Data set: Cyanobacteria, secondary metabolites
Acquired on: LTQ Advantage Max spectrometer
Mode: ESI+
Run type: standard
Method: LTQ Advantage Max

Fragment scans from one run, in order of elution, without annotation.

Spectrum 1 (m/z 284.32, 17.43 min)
m/z	87.933	89.085	102.084	126.967	137.071	139.118	157.897	162.981	200.771	202.046	211.997	215.237	227.979	229.976	248.205	252.086	257.255	265.711
Rel. Int.	100.0	4.2	28.7	3.1	3.5	3.1	9.3	5.1	3.6	7.3	3.7	4.6	3.1	9.1	13.0	6.4	2.6	11.9

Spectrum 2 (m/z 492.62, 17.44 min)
m/z	386.355	405.980	427.279	432.368	441.246	443.414	454.135	456.165	457.176	459.157	460.217	461.285	473.485	474.263	475.355	476.310	477.195	484.131
Rel. Int.	7.6	17.2	18.5	16.7	8.3	25.6	7.6	15.6	12.9	18.6	18.4	37.8	12.1	40.8	100.0	58.1	8.3	11.5

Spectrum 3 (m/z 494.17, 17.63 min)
m/z	221.061	348.088	352.223	406.309	407.263	424.115	437.158	442.208	444.384	446.177	458.317	459.077	460.096	462.265	476.014	477.201	478.207	479.149
Rel. Int.	10.0	5.1	5.9	5.7	5.5	5.2	6.9	7.6	9.0	10.2	19.7	15.0	17.5	83.0	100.0	15.9	9.3	6.8

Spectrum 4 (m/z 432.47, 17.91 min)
m/z	158.999	194.087	200.189	228.064	254.239	260.072	329.340	342.205	347.324	363.886	373.014	388.360	396.401	400.203	404.028	404.711	414.172	423.128
Rel. Int.	26.3	25.8	21.7	25.3	14.2	13.7	12.8	17.7	19.9	20.5	12.9	11.5	64.6	100.0	11.1	11.6	35.9	27.2

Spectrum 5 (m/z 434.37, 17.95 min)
m/z	200.096	219.259	236.806	306.006	309.337	336.130	351.903	353.232	362.269	396.299	397.886	402.154	403.305	406.399	410.815	416.099	417.128	426.215
Rel. Int.	23.9	16.3	15.3	11.9	10.3	24.1	6.1	23.8	6.3	35.7	34.3	100.0	9.2	29.1	10.8	30.1	13.5	8.8

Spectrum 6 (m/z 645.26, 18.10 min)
m/z	473.073	501.598	502.241	503.357	519.198	546.103	547.115	599.211	600.331
Rel. Int.	1.9	1.9	22.8	6.8	1.5	100.0	23.4	6.3	1.5

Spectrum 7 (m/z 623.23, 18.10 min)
m/z	311.099	338.931	357.160	451.131	478.947	497.103	577.223	605.174
Rel. Int.	2.5	2.1	3.5	14.6	29.2	100.0	5.2	3.7

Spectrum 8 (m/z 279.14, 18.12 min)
m/z	149.080	192.800	203.963	210.963	218.846	222.740	237.112	250.770
Rel. Int.	100.0	1.4	37.4	1.9	4.2	1.3	1.4	1.1

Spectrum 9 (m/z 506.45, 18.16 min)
m/z	187.067	278.698	316.371	363.143	396.291	397.385	418.176	424.272	425.396	432.324	433.393	442.441	443.279	460.268	461.216	470.298	471.160	478.298
Rel. Int.	4.0	4.2	6.5	16.8	10.0	7.4	13.7	60.5	6.4	96.9	30.7	15.4	4.4	100.0	21.9	8.2	4.0	18.7

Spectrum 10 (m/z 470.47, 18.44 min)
m/z	200.921	210.151	217.821	310.378	345.337	363.316	384.364	388.431	402.030	403.258	406.279	416.015	420.247	437.432	438.049	452.059	455.295	470.474
Rel. Int.	9.2	7.2	3.7	5.0	9.5	5.0	8.6	4.1	6.1	4.3	10.2	4.2	36.5	8.8	100.0	50.4	4.7	4.3

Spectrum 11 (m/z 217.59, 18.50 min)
m/z	67.045	90.911	94.980	105.062	109.022	111.081	129.085	134.976	147.099	161.137	171.931	173.179	174.935	176.044	190.161	198.893	200.076	201.060
Rel. Int.	23.7	15.1	16.7	61.9	21.1	19.5	39.5	27.8	75.5	100.0	54.1	16.9	54.6	22.5	42.6	24.1	68.3	70.7

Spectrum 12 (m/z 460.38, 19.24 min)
m/z	150.957	154.947	156.062	186.963	204.040	222.140	279.163	280.274	378.271	379.350	414.227	415.355	432.412
Rel. Int.	1.1	27.4	1.6	2.7	4.5	9.3	48.5	3.4	10.6	3.2	100.0	11.5	7.3

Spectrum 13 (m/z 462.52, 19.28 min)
m/z	155.023	156.934	188.958	206.093	224.148	279.133	280.249	281.309	378.224	379.352	380.375	414.333	416.219	417.309	434.373
Rel. Int.	1.7	23.3	2.0	2.9	5.1	41.9	7.2	1.7	11.2	2.1	1.3	1.5	100.0	18.0	6.2

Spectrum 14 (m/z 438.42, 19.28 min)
m/z	183.969	238.067	274.096	278.070	296.169	301.970	310.145	331.101	388.191	401.328	402.233	403.308	404.127	406.183	408.372	410.136	421.220	421.988
Rel. Int.	7.6	9.0	5.7	5.9	29.8	15.8	50.0	7.9	20.9	5.5	30.2	10.4	5.6	100.0	6.1	41.7	11.3	7.1

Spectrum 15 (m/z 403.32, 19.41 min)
m/z	158.830	212.935	216.992	235.056	258.804	267.143	272.244	272.850	284.325	309.323	319.718	328.716	360.972	363.063	367.342	385.684	386.356	390.699
Rel. Int.	2.2	3.4	2.8	4.6	2.2	4.7	2.7	5.3	2.5	2.2	1.2	100.0	12.5	2.4	5.4	8.5	1.3	4.7

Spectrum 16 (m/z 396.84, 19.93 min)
m/z	116.009	134.008	321.296	378.393	379.364
Rel. Int.	2.9	15.1	4.1	100.0	11.5
